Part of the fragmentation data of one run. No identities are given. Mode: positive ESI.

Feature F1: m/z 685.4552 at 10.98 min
681.523 = 57.0, 566.889 = 57.0, 531.000 = 57.0, 497.261 = 70.9, 447.938 = 53.5, 442.307 = 51.1, 417.906 = 59.3, 415.277 = 51.1, 371.158 = 52.3, 346.789 = 63.9, 342.006 = 51.1, 310.171 = 66.3, 262.914 = 58.1, 252.874 = 51.1, 233.182 = 63.9, 226.954 = 84.9, 174.933 = 60.4, 158.961 = 100.0

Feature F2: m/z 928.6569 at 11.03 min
925.538 = 23.0, 653.344 = 11.6, 651.337 = 41.8, 650.330 = 100.0, 649.326 = 39.2, 605.277 = 16.9, 604.266 = 13.6, 579.297 = 14.8, 578.283 = 13.0, 577.281 = 62.2, 563.188 = 11.6, 511.406 = 12.8, 509.591 = 19.9, 508.580 = 40.8, 320.866 = 24.8, 226.951 = 20.9, 200.958 = 12.4, 158.963 = 18.5

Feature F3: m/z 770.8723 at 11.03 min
705.639 = 5.3, 702.864 = 7.5, 634.877 = 8.9, 585.477 = 5.4, 567.168 = 5.4, 566.881 = 17.7, 498.904 = 24.0, 488.814 = 5.6, 430.913 = 16.9, 425.035 = 5.7, 366.935 = 6.4, 364.928 = 5.9, 362.924 = 29.4, 360.966 = 6.6, 227.949 = 5.1, 226.951 = 100.0, 159.000 = 5.3, 158.961 = 18.4

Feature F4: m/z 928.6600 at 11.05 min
888.601 = 14.3, 796.765 = 13.8, 660.790 = 14.1, 652.363 = 13.8, 651.336 = 51.3, 650.331 = 100.0, 649.329 = 52.8, 619.306 = 16.5, 605.286 = 15.5, 604.266 = 22.2, 578.284 = 22.2, 577.273 = 62.1, 509.584 = 20.5, 508.586 = 33.7, 456.843 = 14.3, 388.858 = 16.5, 226.954 = 25.1, 158.956 = 14.6

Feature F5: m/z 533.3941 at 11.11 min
531.376 = 30.8, 530.531 = 50.7, 530.484 = 19.9, 495.020 = 25.4, 489.809 = 27.4, 468.987 = 21.4, 454.773 = 19.9, 426.800 = 26.4, 392.316 = 23.4, 352.799 = 24.9, 337.809 = 31.3, 336.793 = 22.4, 324.861 = 24.4, 310.888 = 20.9, 243.961 = 27.9, 227.961 = 24.4, 226.950 = 100.0, 158.969 = 25.9

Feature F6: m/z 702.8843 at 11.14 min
682.796 = 8.2, 665.900 = 8.8, 566.885 = 28.6, 540.882 = 9.0, 498.896 = 37.4, 432.924 = 14.7, 431.906 = 12.3, 430.912 = 100.0, 366.900 = 10.5, 362.925 = 35.9, 302.855 = 8.1, 294.932 = 9.4, 287.222 = 9.4, 282.128 = 8.1, 227.957 = 8.1, 226.950 = 67.5, 179.011 = 8.4, 158.964 = 59.1

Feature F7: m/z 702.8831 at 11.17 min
700.964 = 8.2, 570.396 = 12.4, 569.381 = 18.7, 567.856 = 9.1, 566.890 = 33.3, 556.999 = 7.9, 498.902 = 29.1, 496.936 = 11.8, 432.917 = 14.4, 430.913 = 100.0, 362.924 = 37.9, 294.939 = 17.5, 258.930 = 9.0, 227.955 = 14.6, 226.951 = 64.6, 184.891 = 7.4, 158.963 = 19.0, 130.157 = 8.2

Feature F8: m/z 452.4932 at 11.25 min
450.480 = 68.5, 450.231 = 50.7, 411.387 = 57.5, 370.830 = 49.3, 352.810 = 50.7, 326.352 = 49.3, 318.862 = 42.5, 298.307 = 53.4, 269.260 = 58.9, 256.319 = 56.2, 256.259 = 100.0, 242.282 = 50.7, 228.230 = 82.2, 226.974 = 75.4, 184.885 = 57.5

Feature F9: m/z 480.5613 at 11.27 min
474.390 = 33.3, 464.519 = 52.1, 456.826 = 29.2, 444.291 = 40.3, 442.308 = 38.2, 441.295 = 100.0, 391.197 = 30.6, 364.886 = 41.7, 276.939 = 36.1, 271.318 = 39.6, 268.300 = 27.1, 256.260 = 28.5, 242.298 = 38.2, 228.261 = 29.2, 228.226 = 36.8, 218.914 = 36.1, 172.120 = 31.2, 135.048 = 29.2

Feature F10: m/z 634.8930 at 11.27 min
633.103 = 10.6, 610.718 = 11.0, 569.375 = 10.4, 541.386 = 9.2, 498.903 = 18.2, 432.925 = 7.9, 431.918 = 14.6, 430.909 = 76.6, 364.927 = 8.6, 362.985 = 8.6, 362.924 = 100.0, 303.891 = 7.7, 301.201 = 9.5, 294.936 = 9.2, 226.950 = 69.2, 159.965 = 9.0, 158.962 = 39.9, 90.971 = 9.4

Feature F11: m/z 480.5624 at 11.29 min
477.504 = 14.2, 471.158 = 15.7, 463.520 = 15.3, 451.236 = 21.5, 450.251 = 19.5, 441.295 = 100.0, 439.262 = 15.7, 312.096 = 13.8, 310.937 = 14.2, 275.081 = 18.0, 258.276 = 16.1, 257.314 = 16.9, 257.263 = 14.2, 243.297 = 17.6, 242.278 = 20.3, 239.148 = 15.7, 227.084 = 18.0, 226.946 = 24.5

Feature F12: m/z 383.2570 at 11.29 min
345.226 = 12.2, 344.214 = 33.2, 343.222 = 15.7, 342.272 = 7.1, 342.221 = 100.0, 317.206 = 12.2, 315.211 = 20.3, 313.197 = 8.9, 284.133 = 6.0, 259.139 = 7.2, 245.131 = 6.7, 231.108 = 11.7, 220.076 = 6.9, 217.100 = 11.5, 215.088 = 11.3, 191.057 = 6.0, 159.030 = 7.5, 135.000 = 6.9

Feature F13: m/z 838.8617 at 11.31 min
772.728 = 7.8, 702.860 = 33.0, 660.855 = 6.9, 634.880 = 12.6, 596.854 = 6.7, 566.887 = 52.6, 500.910 = 6.2, 498.900 = 14.9, 442.288 = 6.2, 431.917 = 19.6, 430.912 = 19.5, 362.925 = 20.9, 326.884 = 7.0, 267.974 = 6.3, 242.927 = 6.5, 227.951 = 11.6, 226.950 = 100.0, 158.963 = 32.9

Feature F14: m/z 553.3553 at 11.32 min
551.626 = 6.5, 550.607 = 5.5, 550.562 = 6.6, 538.311 = 7.0, 518.320 = 6.0, 508.531 = 7.7, 501.297 = 5.9, 499.294 = 9.1, 498.283 = 22.8, 497.337 = 10.9, 497.279 = 100.0, 495.742 = 6.4, 441.291 = 6.9, 441.213 = 20.8, 282.345 = 5.7, 255.294 = 6.8, 245.122 = 5.6, 128.950 = 6.1

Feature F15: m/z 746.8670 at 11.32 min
744.836 = 11.3, 743.791 = 10.6, 719.858 = 9.6, 711.363 = 22.1, 710.382 = 40.0, 709.376 = 100.0, 693.361 = 21.5, 684.018 = 10.9, 679.492 = 10.2, 654.668 = 9.4, 608.870 = 10.0, 494.834 = 10.9, 492.760 = 9.6, 379.915 = 10.9, 238.121 = 10.6, 226.949 = 23.0, 207.058 = 10.2, 200.949 = 19.6

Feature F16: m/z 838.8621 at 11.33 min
770.839 = 14.1, 703.891 = 12.1, 702.866 = 19.1, 634.875 = 24.4, 566.887 = 30.5, 522.588 = 11.7, 498.909 = 25.1, 431.904 = 15.4, 430.911 = 23.0, 424.898 = 10.4, 388.250 = 10.6, 362.926 = 14.1, 294.936 = 14.7, 243.942 = 10.6, 226.948 = 100.0, 177.101 = 13.0, 162.998 = 10.4, 158.962 = 17.3

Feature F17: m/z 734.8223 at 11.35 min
732.836 = 17.2, 723.289 = 10.0, 702.838 = 12.8, 689.390 = 10.2, 573.388 = 19.2, 566.885 = 10.6, 499.916 = 10.0, 454.485 = 11.7, 431.918 = 10.6, 430.914 = 34.9, 362.925 = 31.7, 342.906 = 10.0, 317.233 = 12.3, 243.942 = 10.4, 227.949 = 9.6, 226.950 = 100.0, 226.871 = 9.8, 158.965 = 22.6

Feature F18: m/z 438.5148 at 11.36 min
415.985 = 72.9, 406.050 = 81.4, 379.930 = 88.2, 348.664 = 79.7, 344.858 = 62.7, 322.862 = 61.0, 320.862 = 79.7, 315.155 = 67.8, 252.870 = 74.6, 242.282 = 100.0, 227.964 = 64.4, 226.943 = 74.6, 214.250 = 64.4, 197.219 = 81.4, 197.049 = 96.6, 135.001 = 74.6, 125.127 = 71.2

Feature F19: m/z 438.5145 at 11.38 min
436.343 = 31.7, 434.275 = 26.9, 412.809 = 35.2, 395.234 = 29.6, 381.328 = 29.6, 341.363 = 27.6, 318.152 = 33.8, 315.155 = 33.1, 293.166 = 26.2, 260.870 = 37.9, 242.865 = 31.7, 242.283 = 44.1, 240.260 = 37.9, 226.953 = 37.9, 215.254 = 26.2, 214.249 = 100.0, 172.170 = 33.1, 134.999 = 33.1

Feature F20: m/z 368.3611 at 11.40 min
346.991 = 7.6, 328.346 = 9.0, 327.346 = 26.5, 327.266 = 7.6, 326.340 = 70.1, 324.944 = 7.9, 324.327 = 9.5, 312.317 = 8.4, 308.331 = 21.3, 301.213 = 11.0, 298.310 = 7.6, 283.317 = 39.9, 282.313 = 100.0, 268.297 = 7.9, 214.064 = 8.3, 184.893 = 7.4, 135.048 = 8.6, 101.056 = 7.4

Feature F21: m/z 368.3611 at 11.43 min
366.133 = 11.6, 365.126 = 10.6, 328.351 = 20.8, 327.344 = 17.1, 326.341 = 87.8, 324.326 = 9.7, 322.870 = 9.0, 320.858 = 12.9, 312.329 = 10.6, 308.332 = 9.2, 301.200 = 13.6, 298.957 = 10.4, 283.318 = 18.9, 282.316 = 100.0, 261.192 = 14.3, 252.871 = 8.8, 233.075 = 8.3, 159.968 = 10.2

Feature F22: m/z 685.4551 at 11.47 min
669.613 = 36.2, 661.807 = 40.4, 618.540 = 41.8, 580.402 = 35.4, 567.974 = 36.9, 530.540 = 41.8, 499.890 = 35.4, 492.751 = 40.4, 479.272 = 41.1, 430.914 = 56.7, 388.861 = 38.3, 362.926 = 100.0, 311.295 = 58.2, 226.949 = 90.8, 179.112 = 36.9, 158.964 = 41.1, 158.091 = 36.9, 149.134 = 44.0

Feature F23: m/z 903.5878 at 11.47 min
901.638 = 15.4, 901.540 = 12.1, 854.745 = 13.6, 838.827 = 16.3, 825.537 = 16.0, 770.841 = 22.6, 702.863 = 37.6, 634.878 = 42.6, 566.878 = 17.6, 537.384 = 14.1, 522.593 = 18.9, 494.546 = 11.9, 460.229 = 11.9, 430.910 = 25.7, 362.920 = 31.6, 294.935 = 27.5, 226.951 = 100.0, 158.962 = 13.2

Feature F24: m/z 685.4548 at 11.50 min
683.410 = 59.1, 682.672 = 54.2, 681.757 = 51.8, 613.507 = 53.0, 584.341 = 53.0, 496.262 = 53.0, 430.911 = 59.1, 391.238 = 51.8, 362.950 = 53.0, 362.924 = 100.0, 346.776 = 49.4, 320.871 = 53.0, 294.938 = 60.2, 265.112 = 55.4, 252.874 = 57.8, 243.946 = 60.2, 226.949 = 91.6, 162.904 = 53.0

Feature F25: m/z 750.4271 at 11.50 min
748.845 = 13.3, 747.842 = 17.0, 736.372 = 7.0, 712.377 = 25.7, 711.379 = 59.1, 710.384 = 32.2, 709.382 = 100.0, 693.351 = 9.9, 494.558 = 6.6, 430.913 = 9.4, 414.765 = 6.4, 386.856 = 6.3, 386.230 = 7.0, 322.885 = 6.3, 294.938 = 7.4, 226.950 = 17.5, 216.102 = 7.9, 158.963 = 12.4

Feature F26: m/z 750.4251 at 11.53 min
747.847 = 12.1, 746.847 = 11.1, 712.379 = 47.0, 711.466 = 6.3, 711.378 = 38.6, 710.382 = 36.0, 709.379 = 100.0, 695.344 = 7.5, 694.319 = 7.0, 686.432 = 7.1, 685.444 = 6.7, 616.716 = 7.2, 592.812 = 6.5, 434.875 = 6.1, 392.248 = 6.3, 333.058 = 6.1, 226.949 = 17.9, 128.146 = 6.1

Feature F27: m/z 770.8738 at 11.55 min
634.872 = 20.9, 566.886 = 34.0, 500.917 = 10.8, 498.900 = 33.4, 494.563 = 10.1, 438.290 = 10.1, 430.910 = 47.6, 388.901 = 10.3, 374.988 = 10.8, 362.926 = 14.6, 279.149 = 11.0, 264.140 = 12.1, 263.125 = 17.2, 227.958 = 9.7, 226.950 = 100.0, 217.112 = 9.9, 158.960 = 42.4, 150.003 = 10.6

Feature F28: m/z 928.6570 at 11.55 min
925.599 = 24.1, 832.239 = 17.3, 761.612 = 16.0, 720.860 = 20.4, 651.341 = 47.5, 650.333 = 79.9, 649.331 = 24.4, 617.309 = 16.7, 605.270 = 100.0, 573.254 = 21.0, 510.572 = 15.1, 508.568 = 21.6, 388.850 = 15.7, 379.909 = 16.0, 362.919 = 24.1, 320.866 = 15.4, 242.917 = 18.2, 226.947 = 74.4

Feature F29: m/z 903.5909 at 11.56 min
888.630 = 10.2, 875.112 = 10.8, 865.424 = 9.6, 862.809 = 10.0, 823.774 = 11.5, 702.857 = 27.9, 675.324 = 17.5, 634.871 = 28.1, 625.261 = 10.4, 581.272 = 11.3, 520.246 = 24.8, 477.251 = 10.0, 430.913 = 25.0, 362.925 = 21.4, 294.942 = 13.1, 243.939 = 10.6, 226.950 = 100.0, 158.960 = 18.3

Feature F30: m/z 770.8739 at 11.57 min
753.688 = 6.2, 702.864 = 10.0, 666.800 = 6.8, 635.913 = 6.9, 634.872 = 19.6, 568.907 = 6.4, 567.899 = 13.7, 522.599 = 6.0, 498.901 = 28.7, 473.073 = 7.8, 442.285 = 6.0, 430.913 = 33.1, 362.926 = 19.7, 277.192 = 6.2, 227.956 = 10.1, 226.950 = 100.0, 158.964 = 26.9, 108.074 = 5.9

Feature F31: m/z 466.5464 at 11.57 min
464.452 = 29.9, 464.405 = 44.9, 463.784 = 41.0, 451.352 = 33.1, 430.905 = 35.5, 426.362 = 32.3, 413.413 = 32.3, 365.207 = 30.7, 362.925 = 37.0, 270.310 = 34.7, 264.937 = 46.5, 261.109 = 29.9, 254.284 = 35.5, 242.280 = 37.8, 226.952 = 100.0, 214.254 = 41.0, 172.108 = 41.7, 148.853 = 31.5

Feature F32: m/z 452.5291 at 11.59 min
450.366 = 77.4, 449.358 = 100.0, 414.410 = 27.9, 414.268 = 20.5, 413.276 = 21.1, 371.157 = 24.2, 289.915 = 25.3, 282.310 = 25.8, 272.975 = 22.6, 261.020 = 20.0, 259.027 = 50.0, 257.300 = 20.5, 240.114 = 21.6, 239.837 = 19.5, 226.941 = 25.3, 226.241 = 21.1, 212.233 = 25.8, 190.974 = 24.2

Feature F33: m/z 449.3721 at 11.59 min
447.387 = 46.9, 447.342 = 100.0, 447.291 = 48.2, 407.005 = 44.5, 402.264 = 50.6, 393.198 = 58.0, 387.959 = 46.9, 381.291 = 35.8, 259.022 = 74.1, 243.937 = 53.1, 242.923 = 48.2, 242.281 = 43.2, 235.135 = 48.2, 226.952 = 45.7, 188.974 = 45.7, 178.983 = 75.3, 175.953 = 56.8, 172.112 = 61.8

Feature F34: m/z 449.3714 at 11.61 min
447.346 = 100.0, 447.236 = 54.3, 446.283 = 49.5, 426.232 = 44.7, 412.016 = 49.5, 408.778 = 44.7, 382.965 = 40.0, 382.323 = 52.4, 350.808 = 46.6, 269.863 = 46.6, 256.302 = 49.5, 243.937 = 46.6, 242.285 = 40.0, 227.954 = 41.9, 226.945 = 100.0, 214.244 = 42.8, 131.959 = 41.9, 107.961 = 82.8

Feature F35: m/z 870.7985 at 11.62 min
868.572 = 12.2, 790.727 = 11.1, 715.345 = 11.3, 702.849 = 15.7, 600.860 = 10.1, 593.279 = 27.9, 592.449 = 9.9, 567.889 = 11.9, 566.886 = 28.1, 498.894 = 14.1, 471.321 = 10.7, 450.359 = 10.7, 430.912 = 32.7, 362.925 = 23.9, 294.943 = 25.2, 256.025 = 9.9, 226.950 = 100.0, 158.966 = 21.6

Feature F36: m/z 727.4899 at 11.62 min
687.430 = 13.7, 686.437 = 45.9, 685.428 = 100.0, 660.795 = 11.9, 593.821 = 8.7, 526.854 = 8.9, 524.823 = 9.8, 494.561 = 8.5, 432.948 = 9.3, 413.269 = 8.9, 413.226 = 15.2, 352.854 = 10.6, 305.175 = 9.4, 300.279 = 9.4, 299.118 = 16.7, 226.951 = 35.9, 216.136 = 9.4, 158.963 = 10.4

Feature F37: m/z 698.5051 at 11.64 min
696.648 = 11.7, 694.468 = 7.3, 634.873 = 11.2, 596.639 = 6.5, 566.886 = 33.9, 561.884 = 9.7, 498.901 = 14.4, 470.329 = 6.7, 430.913 = 69.6, 422.891 = 6.4, 420.874 = 6.1, 362.923 = 13.1, 298.931 = 6.2, 294.939 = 9.7, 277.172 = 6.1, 226.951 = 100.0, 158.962 = 7.9, 106.947 = 6.2

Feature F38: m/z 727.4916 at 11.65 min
687.443 = 18.9, 686.435 = 62.5, 685.433 = 100.0, 590.834 = 9.7, 521.887 = 8.5, 456.832 = 17.1, 448.020 = 9.4, 442.284 = 11.0, 422.866 = 8.6, 383.882 = 9.6, 365.338 = 8.6, 362.928 = 8.5, 352.897 = 9.4, 341.212 = 9.4, 259.044 = 8.5, 252.882 = 9.0, 226.947 = 41.6, 152.065 = 9.9

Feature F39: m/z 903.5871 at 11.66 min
901.575 = 18.7, 901.530 = 14.3, 838.843 = 14.8, 770.852 = 29.9, 702.857 = 20.4, 663.303 = 18.9, 662.302 = 23.5, 661.296 = 32.2, 634.874 = 15.6, 576.262 = 19.7, 575.263 = 47.6, 566.890 = 21.0, 515.242 = 20.0, 498.895 = 14.6, 487.251 = 17.2, 430.910 = 25.0, 362.926 = 26.6, 226.949 = 100.0

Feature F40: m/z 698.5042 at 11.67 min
670.599 = 6.3, 663.080 = 7.1, 634.857 = 15.7, 583.405 = 6.0, 566.885 = 15.7, 498.901 = 17.0, 480.539 = 6.4, 430.951 = 6.2, 430.909 = 34.2, 430.838 = 6.2, 362.929 = 19.8, 325.212 = 8.0, 311.288 = 9.5, 294.939 = 6.6, 254.902 = 5.9, 249.183 = 6.2, 226.950 = 100.0, 158.962 = 11.7

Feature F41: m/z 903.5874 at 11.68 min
900.738 = 12.7, 770.849 = 19.8, 702.863 = 36.4, 662.298 = 34.5, 661.304 = 47.8, 634.870 = 24.1, 577.278 = 12.4, 576.268 = 31.0, 575.267 = 48.8, 566.883 = 12.6, 547.278 = 11.0, 516.253 = 11.0, 515.244 = 25.8, 498.895 = 12.7, 430.909 = 30.1, 362.924 = 53.9, 226.950 = 100.0, 158.964 = 13.4

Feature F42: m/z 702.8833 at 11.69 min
699.755 = 9.6, 627.362 = 8.7, 576.347 = 11.6, 575.349 = 24.4, 566.885 = 34.4, 498.898 = 35.2, 494.564 = 8.7, 437.209 = 9.4, 432.919 = 13.7, 430.912 = 100.0, 364.936 = 16.1, 363.927 = 11.5, 362.922 = 85.4, 347.145 = 8.5, 345.156 = 13.2, 226.948 = 79.2, 158.962 = 68.4, 147.042 = 8.5

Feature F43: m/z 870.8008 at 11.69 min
867.676 = 13.5, 867.572 = 15.9, 834.528 = 11.9, 736.729 = 11.1, 733.318 = 12.3, 693.789 = 11.5, 634.881 = 15.9, 593.280 = 23.7, 569.383 = 16.9, 566.885 = 25.2, 533.246 = 15.5, 498.899 = 19.5, 453.514 = 17.5, 430.916 = 13.5, 362.917 = 23.1, 226.951 = 100.0, 190.901 = 10.5, 158.969 = 17.9

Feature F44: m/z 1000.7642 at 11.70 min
998.699 = 12.5, 997.695 = 13.1, 886.776 = 11.6, 865.116 = 11.4, 702.857 = 23.0, 660.802 = 11.4, 566.897 = 13.6, 498.894 = 13.3, 495.565 = 49.2, 494.563 = 100.0, 489.923 = 10.9, 453.522 = 12.5, 442.389 = 12.3, 422.809 = 10.7, 362.925 = 28.7, 291.189 = 13.1, 226.949 = 51.9, 176.028 = 11.6

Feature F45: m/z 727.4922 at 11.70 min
702.876 = 9.6, 687.430 = 21.4, 686.555 = 10.7, 686.501 = 12.7, 686.439 = 58.7, 685.432 = 100.0, 569.368 = 8.8, 494.564 = 15.5, 488.879 = 8.6, 444.212 = 8.9, 430.909 = 8.9, 363.170 = 8.4, 294.931 = 8.8, 252.881 = 14.3, 227.967 = 11.2, 189.013 = 9.5, 158.968 = 18.9, 132.988 = 10.7

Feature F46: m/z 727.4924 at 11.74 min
725.388 = 5.7, 724.649 = 9.5, 687.446 = 10.1, 686.645 = 6.3, 686.437 = 37.5, 685.730 = 5.7, 685.438 = 100.0, 658.818 = 6.1, 592.814 = 9.2, 528.793 = 6.1, 524.827 = 6.1, 430.920 = 6.3, 430.850 = 7.2, 343.155 = 5.6, 320.879 = 6.3, 294.939 = 8.8, 235.134 = 7.5, 226.949 = 15.0

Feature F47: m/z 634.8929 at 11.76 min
632.345 = 8.7, 631.431 = 14.0, 569.376 = 12.1, 566.876 = 8.7, 544.519 = 8.5, 498.902 = 8.2, 452.863 = 9.2, 430.915 = 59.8, 363.930 = 17.9, 362.926 = 77.1, 360.986 = 9.9, 293.054 = 8.2, 242.916 = 9.2, 228.964 = 8.2, 227.956 = 8.5, 226.950 = 100.0, 159.961 = 9.4, 158.963 = 37.3

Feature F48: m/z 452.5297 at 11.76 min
450.761 = 45.4, 450.501 = 40.4, 450.342 = 41.2, 450.283 = 31.9, 422.655 = 41.2, 409.022 = 31.1, 371.152 = 29.4, 362.928 = 35.3, 317.171 = 29.4, 261.019 = 37.8, 259.017 = 37.0, 256.309 = 43.7, 226.950 = 100.0, 189.987 = 49.6, 187.090 = 31.9, 181.084 = 34.5, 180.983 = 48.7, 158.953 = 37.0

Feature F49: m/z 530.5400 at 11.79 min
528.577 = 9.2, 528.544 = 5.5, 528.103 = 9.4, 526.828 = 9.2, 488.470 = 11.0, 463.357 = 10.1, 451.783 = 7.1, 430.918 = 9.4, 398.357 = 12.6, 362.915 = 10.3, 354.359 = 9.2, 352.358 = 10.6, 330.232 = 8.3, 318.787 = 11.5, 286.992 = 11.5, 226.950 = 100.0, 158.963 = 26.0, 132.986 = 9.9

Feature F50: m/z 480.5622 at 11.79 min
478.783 = 34.3, 456.834 = 28.6, 442.295 = 46.4, 441.295 = 100.0, 414.262 = 31.4, 400.993 = 28.6, 382.397 = 26.4, 372.160 = 34.3, 326.866 = 32.9, 256.296 = 38.6, 252.879 = 27.2, 242.285 = 33.6, 226.961 = 32.1, 175.954 = 29.3

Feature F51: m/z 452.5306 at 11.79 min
451.020 = 35.3, 449.377 = 38.8, 412.125 = 31.9, 372.817 = 37.9, 270.970 = 31.0, 261.015 = 34.5, 259.018 = 37.9, 257.307 = 50.9, 256.303 = 100.0, 228.270 = 37.9, 226.952 = 75.0, 214.248 = 40.5, 205.902 = 31.9, 187.032 = 49.1, 184.885 = 45.7

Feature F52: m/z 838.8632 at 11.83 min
770.860 = 9.2, 702.861 = 28.1, 634.873 = 19.9, 566.948 = 5.8, 566.887 = 41.1, 524.819 = 5.3, 510.905 = 5.8, 498.904 = 16.1, 456.830 = 5.1, 430.911 = 26.3, 364.924 = 7.9, 362.926 = 10.8, 335.705 = 5.4, 228.959 = 5.9, 226.950 = 100.0, 215.064 = 5.3, 174.937 = 5.3, 158.961 = 22.2

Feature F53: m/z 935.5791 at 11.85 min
668.281 = 19.2, 667.286 = 29.2, 638.272 = 17.0, 581.265 = 17.0, 580.265 = 22.6, 579.257 = 100.0, 551.265 = 19.3, 551.230 = 17.7, 537.272 = 14.5, 535.262 = 21.7, 535.230 = 23.0, 534.263 = 29.5, 522.591 = 18.5, 504.250 = 33.3, 503.242 = 52.3, 476.258 = 24.5, 226.952 = 61.4, 158.961 = 15.2

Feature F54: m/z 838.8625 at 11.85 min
821.203 = 4.9, 770.845 = 9.1, 702.870 = 12.2, 634.868 = 10.4, 585.227 = 4.9, 567.905 = 6.6, 566.887 = 20.9, 523.482 = 5.0, 498.897 = 8.2, 453.528 = 5.8, 430.912 = 27.2, 363.934 = 4.7, 362.928 = 19.2, 294.940 = 4.8, 292.192 = 5.5, 226.951 = 100.0, 158.961 = 4.7, 106.945 = 5.0

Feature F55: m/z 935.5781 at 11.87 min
831.546 = 22.2, 770.845 = 21.5, 607.253 = 31.3, 580.264 = 34.2, 579.259 = 59.4, 566.889 = 27.2, 552.233 = 30.4, 551.266 = 30.4, 551.229 = 22.0, 550.253 = 23.3, 535.265 = 26.7, 534.263 = 100.0, 504.248 = 44.5, 503.244 = 49.6, 493.220 = 22.7, 476.258 = 20.8, 362.930 = 25.4, 226.950 = 66.0

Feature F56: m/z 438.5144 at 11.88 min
436.349 = 81.0, 436.303 = 98.2, 413.187 = 81.0, 394.422 = 100.0, 391.144 = 79.3, 373.188 = 69.0, 372.189 = 89.7, 371.178 = 70.7, 356.969 = 65.5, 329.235 = 67.2, 320.863 = 65.5, 315.178 = 89.7, 271.322 = 69.0, 243.291 = 72.4, 233.093 = 70.7, 214.252 = 75.8, 159.963 = 79.3, 158.961 = 74.1

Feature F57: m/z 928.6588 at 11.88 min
926.562 = 37.2, 925.541 = 62.7, 683.274 = 49.8, 657.259 = 31.6, 652.344 = 24.7, 651.335 = 53.0, 650.328 = 100.0, 649.334 = 30.8, 605.276 = 27.9, 597.906 = 28.3, 579.148 = 25.1, 577.281 = 60.3, 539.237 = 26.3, 534.259 = 25.1, 509.578 = 29.9, 494.562 = 27.1, 320.861 = 33.6, 226.949 = 74.5

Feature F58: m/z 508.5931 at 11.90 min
506.570 = 100.0, 506.511 = 77.5, 505.319 = 46.1, 482.316 = 50.0, 470.340 = 51.0, 441.299 = 85.3, 439.147 = 77.5, 420.874 = 44.1, 316.325 = 45.1, 270.310 = 79.4, 270.279 = 54.9, 268.296 = 45.1, 256.297 = 46.1, 255.277 = 53.9, 242.281 = 50.0, 227.957 = 55.9, 226.248 = 56.9, 133.082 = 44.1

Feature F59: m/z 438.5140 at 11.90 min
436.088 = 81.8, 433.946 = 72.7, 423.995 = 83.6, 397.092 = 65.4, 371.151 = 65.4, 370.361 = 67.2, 333.193 = 67.2, 324.954 = 100.0, 301.169 = 76.4, 260.937 = 72.7, 244.075 = 72.7, 242.280 = 63.6, 232.906 = 80.0, 216.921 = 87.2

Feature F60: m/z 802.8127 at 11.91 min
710.731 = 10.4, 634.868 = 12.7, 566.874 = 15.7, 537.492 = 12.1, 525.594 = 12.3, 498.897 = 31.6, 430.910 = 29.9, 420.839 = 11.0, 362.924 = 31.3, 343.159 = 11.7, 294.938 = 10.8, 243.945 = 13.3, 227.955 = 15.3, 226.951 = 100.0, 175.072 = 11.4, 158.962 = 18.6, 137.107 = 12.1, 136.116 = 11.0

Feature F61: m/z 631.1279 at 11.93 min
628.889 = 9.5, 628.380 = 10.1, 598.909 = 11.5, 587.459 = 8.9, 498.897 = 18.7, 476.906 = 8.2, 430.915 = 94.9, 363.921 = 9.1, 362.924 = 100.0, 294.929 = 15.6, 282.304 = 8.6, 230.927 = 9.9, 227.949 = 12.8, 226.949 = 70.0, 222.972 = 13.0, 174.941 = 9.7, 158.963 = 43.6, 146.120 = 9.7

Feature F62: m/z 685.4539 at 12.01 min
682.474 = 41.9, 666.810 = 24.2, 592.815 = 22.2, 552.943 = 29.3, 520.607 = 23.2, 476.019 = 28.8, 465.233 = 23.7, 447.911 = 24.2, 430.919 = 27.3, 420.815 = 24.7, 394.417 = 24.7, 380.892 = 22.2, 379.918 = 34.8, 362.946 = 26.8, 352.833 = 22.2, 341.204 = 21.7, 226.951 = 100.0, 158.960 = 51.0

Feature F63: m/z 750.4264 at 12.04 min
747.849 = 23.7, 747.597 = 13.2, 747.509 = 9.9, 746.844 = 22.6, 713.388 = 10.0, 712.374 = 22.6, 711.383 = 55.6, 710.384 = 44.5, 709.378 = 100.0, 693.348 = 13.7, 636.434 = 7.9, 494.566 = 18.8, 441.298 = 8.1, 430.911 = 11.5, 362.923 = 10.2, 350.858 = 9.6, 242.921 = 9.3, 214.158 = 7.9

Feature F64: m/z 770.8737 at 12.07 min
702.863 = 12.9, 702.538 = 8.4, 634.873 = 24.1, 566.890 = 25.0, 566.162 = 7.8, 499.914 = 17.1, 498.896 = 57.6, 477.809 = 7.9, 452.362 = 7.5, 430.913 = 53.1, 371.267 = 7.5, 364.936 = 10.9, 363.926 = 14.5, 362.925 = 26.5, 268.963 = 9.6, 228.951 = 8.5, 226.951 = 100.0, 158.961 = 25.6

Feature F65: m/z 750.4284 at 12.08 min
748.849 = 11.0, 747.844 = 27.0, 747.465 = 10.3, 746.853 = 21.5, 713.411 = 20.6, 712.382 = 17.6, 711.381 = 65.9, 710.386 = 62.7, 709.498 = 9.6, 709.381 = 100.0, 695.356 = 9.6, 495.573 = 9.1, 441.251 = 8.5, 432.929 = 8.5, 391.009 = 8.3, 226.949 = 24.5, 158.964 = 8.8, 136.010 = 10.7

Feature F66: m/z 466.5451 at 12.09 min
464.515 = 67.3, 436.488 = 35.7, 405.999 = 35.7, 363.939 = 38.6, 329.231 = 38.6, 253.877 = 52.5, 242.924 = 65.4, 242.279 = 37.6, 241.270 = 35.7, 226.946 = 90.1, 221.078 = 42.6, 158.964 = 100.0, 155.067 = 52.5

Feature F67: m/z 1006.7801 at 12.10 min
961.731 = 9.4, 952.353 = 12.0, 872.801 = 10.1, 838.836 = 14.4, 702.866 = 9.4, 634.888 = 18.8, 566.880 = 10.3, 488.870 = 11.1, 430.988 = 9.2, 430.908 = 16.5, 362.919 = 18.4, 338.365 = 9.6, 294.932 = 13.0, 257.135 = 11.8, 227.958 = 18.2, 226.948 = 100.0, 220.117 = 10.1, 158.963 = 32.3

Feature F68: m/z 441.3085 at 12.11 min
439.394 = 81.0, 438.364 = 100.0, 406.177 = 72.4, 391.123 = 60.3, 389.235 = 74.1, 373.319 = 91.4, 371.249 = 48.3, 369.330 = 74.1, 331.069 = 75.9, 326.949 = 75.9, 227.006 = 70.7, 205.056 = 75.9, 189.062 = 86.2, 140.176 = 60.3

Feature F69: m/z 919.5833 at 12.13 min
787.208 = 18.2, 703.184 = 18.5, 651.598 = 17.0, 623.586 = 17.3, 604.547 = 29.5, 591.543 = 27.3, 578.577 = 31.2, 563.542 = 16.8, 534.518 = 16.3, 520.513 = 16.3, 518.490 = 30.9, 503.486 = 19.0, 499.145 = 29.5, 491.477 = 19.4, 447.479 = 17.5, 431.122 = 16.3, 363.103 = 16.6, 227.058 = 100.0

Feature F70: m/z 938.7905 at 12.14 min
936.002 = 12.9, 924.981 = 19.4, 923.974 = 20.0, 771.228 = 14.1, 636.201 = 13.9, 635.186 = 31.6, 567.153 = 17.9, 527.495 = 12.7, 523.852 = 16.7, 522.840 = 35.4, 500.159 = 13.3, 499.138 = 15.0, 431.120 = 14.3, 363.100 = 21.9, 244.064 = 13.9, 227.058 = 100.0, 169.217 = 14.3, 159.038 = 19.2

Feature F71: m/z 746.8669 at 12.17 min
744.943 = 8.6, 744.885 = 9.8, 711.729 = 19.2, 710.724 = 37.0, 710.333 = 14.2, 709.718 = 100.0, 693.689 = 9.2, 645.785 = 8.8, 525.585 = 9.0, 494.803 = 21.5, 475.158 = 9.4, 363.099 = 18.2, 290.284 = 8.4, 275.214 = 8.8, 251.213 = 9.4, 241.084 = 8.6, 227.058 = 19.9, 159.039 = 17.2

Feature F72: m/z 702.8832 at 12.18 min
702.873 = 5.5, 635.168 = 6.0, 628.109 = 5.1, 567.156 = 25.7, 499.143 = 24.4, 494.783 = 4.6, 473.142 = 4.6, 433.123 = 7.5, 432.218 = 5.7, 432.122 = 6.5, 431.120 = 100.0, 363.101 = 20.8, 345.332 = 8.9, 295.081 = 10.2, 228.060 = 5.9, 227.059 = 75.3, 175.026 = 4.6, 159.039 = 36.0

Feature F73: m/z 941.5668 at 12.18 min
925.012 = 22.8, 923.978 = 16.7, 898.969 = 14.6, 635.177 = 30.3, 631.552 = 14.2, 626.547 = 16.3, 569.511 = 14.4, 567.141 = 15.0, 558.492 = 15.5, 557.479 = 20.0, 523.856 = 24.4, 514.483 = 15.7, 497.428 = 18.2, 432.139 = 14.0, 431.117 = 29.6, 363.101 = 34.2, 285.043 = 14.2, 227.059 = 100.0

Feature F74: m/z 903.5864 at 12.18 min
900.115 = 15.5, 839.236 = 11.5, 771.228 = 21.6, 703.207 = 13.5, 661.614 = 15.5, 635.178 = 28.3, 608.582 = 12.6, 593.562 = 16.2, 591.534 = 11.5, 567.161 = 15.6, 565.507 = 12.6, 519.486 = 18.7, 515.483 = 17.2, 499.139 = 34.9, 431.116 = 12.7, 363.096 = 37.8, 227.058 = 100.0, 159.036 = 12.6

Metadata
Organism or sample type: Cyanobacteria
Instrument: maXis
Preparation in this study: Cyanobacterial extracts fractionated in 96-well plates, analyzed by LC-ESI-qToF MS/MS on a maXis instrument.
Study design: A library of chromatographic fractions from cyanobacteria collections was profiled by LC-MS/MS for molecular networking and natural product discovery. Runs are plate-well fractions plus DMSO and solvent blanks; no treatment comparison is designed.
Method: LC-ESI-qToF MS/MS, maXis
Project: Cyanobacteria
